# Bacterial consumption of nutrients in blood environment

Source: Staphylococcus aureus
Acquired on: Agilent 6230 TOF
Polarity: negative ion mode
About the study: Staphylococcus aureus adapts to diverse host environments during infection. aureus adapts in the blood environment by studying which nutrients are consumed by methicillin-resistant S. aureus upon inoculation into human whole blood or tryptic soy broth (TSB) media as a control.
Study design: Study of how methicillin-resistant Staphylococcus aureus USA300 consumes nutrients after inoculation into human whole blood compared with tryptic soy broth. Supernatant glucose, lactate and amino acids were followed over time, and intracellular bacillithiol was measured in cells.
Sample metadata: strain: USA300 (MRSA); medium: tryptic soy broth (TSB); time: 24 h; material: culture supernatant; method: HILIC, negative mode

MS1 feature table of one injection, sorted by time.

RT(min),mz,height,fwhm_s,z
0.35,1021.623,7.6e3,12,-
0.42,194.905,6.1e3,6,-
0.49,1037.984,6.9e3,20,-
0.54,286.912,5.2e3,6,-
0.59,286.917,5.3e3,7,-
0.62,194.910,5.9e3,17,-
0.64,204.970,5.3e3,31,-
0.75,293.048,4.2e4,4,-
0.75,231.031,4.2e4,5,-
0.75,377.069,3.9e4,4,1
0.75,309.043,3.5e4,5,-
0.75,253.016,3.1e4,5,-
0.75,291.068,2.3e4,5,-
0.75,277.019,1.9e4,5,-
0.75,245.010,1.7e4,7,-
0.75,331.103,1.7e4,4,-
0.75,215.035,1.6e4,7,-
0.75,259.025,1.6e4,4,-
0.75,114.933,1.2e4,6,-
0.75,400.944,9.7e3,32,-
0.75,198.988,7.6e3,5,-
0.75,1138.019,7.0e3,6,-
0.75,1124.006,6.9e3,5,-
0.75,323.055,5.4e3,8,-
0.75,723.533,5.2e3,4,-
0.77,1108.008,3.3e4,7,1
0.77,172.990,3.1e4,6,-
0.77,1158.987,2.0e4,10,1
0.77,363.038,1.9e4,6,-
0.77,298.041,1.7e4,5,-
0.77,383.057,1.6e4,7,-
0.77,379.966,1.5e4,12,-
0.77,212.001,1.5e4,5,-
0.77,349.023,1.4e4,8,-
0.77,449.067,1.2e4,5,-
0.77,192.962,1.2e4,7,-
0.77,503.037,1.0e4,6,-
0.77,355.837,9.6e3,5,-
0.77,300.917,9.3e3,5,-
0.77,663.479,8.4e3,4,-
0.77,505.036,6.6e3,7,-
0.77,431.057,6.6e3,10,-
0.77,158.923,6.4e3,5,-
0.77,452.057,6.3e3,5,-
0.77,454.045,5.9e3,4,-
0.77,367.967,5.8e3,14,-
0.77,436.036,5.4e3,4,-
0.79,184.957,4.6e4,7,-
0.79,518.090,4.1e4,6,1
0.79,349.874,3.1e4,6,-
0.79,79.957,2.0e4,9,-
0.79,550.116,1.6e4,5,-
0.79,392.004,1.5e4,4,-
0.79,261.010,1.3e4,5,-
0.79,270.986,1.0e4,8,-
0.79,216.929,9.6e3,5,-
0.79,254.910,9.3e3,4,-
0.79,578.861,7.6e3,6,-
0.79,184.911,7.4e3,4,-
0.79,580.859,6.7e3,6,-
0.79,252.947,6.5e3,6,-
0.79,1038.002,6.2e3,20,-
0.79,235.985,6.2e3,4,-
0.79,474.063,6.2e3,6,-
0.79,627.109,6.1e3,9,-
0.79,451.990,5.8e3,11,-
0.79,542.110,5.8e3,5,-
0.80,637.148,3.7e4,6,1
0.80,286.005,2.0e4,8,-
0.80,409.977,1.8e4,11,-
0.80,214.969,1.7e4,7,-
0.80,219.992,1.0e4,8,-
0.80,1021.662,7.4e3,9,-
0.80,421.933,7.0e3,6,-
0.80,458.069,6.8e3,7,-
0.80,362.005,6.7e3,5,-
0.80,395.967,5.5e3,10,-
0.80,323.987,5.3e3,9,-
0.82,110.973,4.3e4,8,-
0.82,200.953,2.5e4,7,-
0.82,424.085,2.4e4,8,1
0.82,153.018,2.4e4,8,-
0.82,270.749,1.7e4,4,-
0.82,401.035,1.6e4,7,-
0.82,300.012,1.6e4,8,-
0.82,357.007,1.4e4,10,-
0.82,290.069,1.2e4,9,-
0.82,493.719,7.5e3,5,-
0.82,797.250,7.1e3,6,-
0.82,343.026,6.6e3,7,-
0.82,255.011,6.5e3,10,-
0.82,275.993,6.4e3,7,-
0.82,445.895,6.2e3,7,-
0.82,314.723,5.7e3,6,-
0.82,555.117,5.4e3,6,-
0.82,139.005,5.2e3,6,-
0.84,239.759,3.9e4,12,-
0.84,232.976,2.0e4,6,-
0.84,285.706,1.7e4,7,-
0.84,329.012,1.6e4,7,-
0.84,443.735,1.1e4,11,-
0.84,143.912,9.0e3,10,-
0.84,198.813,8.5e3,13,-
0.84,216.791,8.4e3,12,-
0.84,314.997,7.9e3,6,-
0.84,624.805,6.8e3,8,-
0.84,164.985,6.6e3,7,-
0.84,329.988,6.4e3,8,-
0.84,373.030,6.3e3,11,-
0.84,324.054,5.9e3,8,-
0.84,442.045,5.7e3,7,-
0.85,229.962,2.7e4,6,-
0.85,245.755,1.9e4,8,-
0.85,287.704,1.4e4,7,-
0.85,344.012,1.2e4,8,-
0.85,218.788,1.2e4,14,-
0.85,410.068,1.0e4,9,-
0.85,539.112,8.3e3,7,-
0.85,1099.838,8.1e3,10,-
0.85,192.911,7.8e3,7,-
0.85,261.000,7.3e3,4,-
0.85,194.909,7.1e3,7,-
0.85,237.009,6.9e3,7,-
0.85,301.766,6.8e3,6,-
0.85,327.040,6.6e3,4,-
0.85,1101.839,6.5e3,10,-
0.87,220.767,3.9e4,12,-
0.87,176.824,3.1e4,6,-
0.87,287.985,2.7e4,6,-
0.87,194.995,2.6e4,8,-
0.87,999.921,2.2e4,13,1
0.87,180.980,2.1e4,10,-
0.87,525.132,1.9e4,5,1
0.87,398.034,1.9e4,7,-
0.87,263.068,1.8e4,6,-
0.87,226.760,1.8e4,14,-
0.87,360.007,9.7e3,5,-
0.87,359.018,9.3e3,7,-
0.87,191.000,8.9e3,5,-
0.87,222.989,8.5e3,9,-
0.87,665.144,8.1e3,7,-
0.87,498.101,8.1e3,6,1
0.87,210.991,7.7e3,14,-
0.87,333.026,6.5e3,4,-
0.87,440.046,6.2e3,8,-
0.87,176.985,6.0e3,13,-
0.87,443.900,5.8e3,7,-
0.87,284.994,5.5e3,7,-
0.89,382.036,8.2e3,4,-
0.89,200.812,6.7e3,12,-
0.90,301.887,4.3e4,10,-
0.90,303.885,4.2e4,11,-
0.90,401.785,1.9e4,13,-
0.90,266.740,8.7e3,18,-
0.92,445.733,2.8e4,11,-
0.92,301.682,1.8e4,13,-
0.92,257.732,1.6e4,13,-
0.92,300.969,1.6e4,4,-
0.92,259.730,1.5e4,13,-
0.92,381.012,1.3e4,8,-
0.92,399.788,1.0e4,12,-
0.92,403.783,9.6e3,13,-
0.92,261.729,5.7e3,13,-
0.94,272.933,4.3e4,8,-
0.94,308.910,2.0e4,9,1
0.94,412.002,1.3e4,10,-
0.94,305.678,1.0e4,13,-
0.94,467.989,6.5e3,13,-
0.94,337.850,6.1e3,6,-
0.94,299.684,5.5e3,12,-
0.95,259.936,3.9e4,13,-
0.95,303.680,2.0e4,13,-
0.95,249.964,1.0e4,37,-
0.95,255.735,6.0e3,13,-
0.97,213.784,1.8e4,8,-
0.97,309.987,1.7e4,12,-
0.97,215.781,1.5e4,12,-
0.97,335.850,1.2e4,7,-
0.97,333.849,1.2e4,7,-
0.97,291.908,8.5e3,8,-
0.97,268.739,8.3e3,13,-
0.97,355.839,6.7e3,14,-
0.97,316.707,5.3e3,9,-
0.99,402.996,1.4e4,10,-
0.99,671.267,8.4e3,5,1
0.99,198.808,8.2e3,10,-
1.00,423.326,1.7e4,4,-
1.00,230.968,1.7e4,11,-
1.00,565.006,9.7e3,7,1
1.00,598.996,5.2e3,8,-
1.02,250.144,3.3e4,4,-
1.02,175.838,2.1e4,9,-
1.02,213.789,1.6e4,5,-
1.02,96.968,1.3e4,9,-
1.02,390.990,7.4e3,8,-
1.02,402.040,6.4e3,4,-
1.02,225.006,6.1e3,8,-
1.02,400.042,5.2e3,4,-
1.02,98.966,5.2e3,5,-
1.04,173.840,2.3e4,9,-
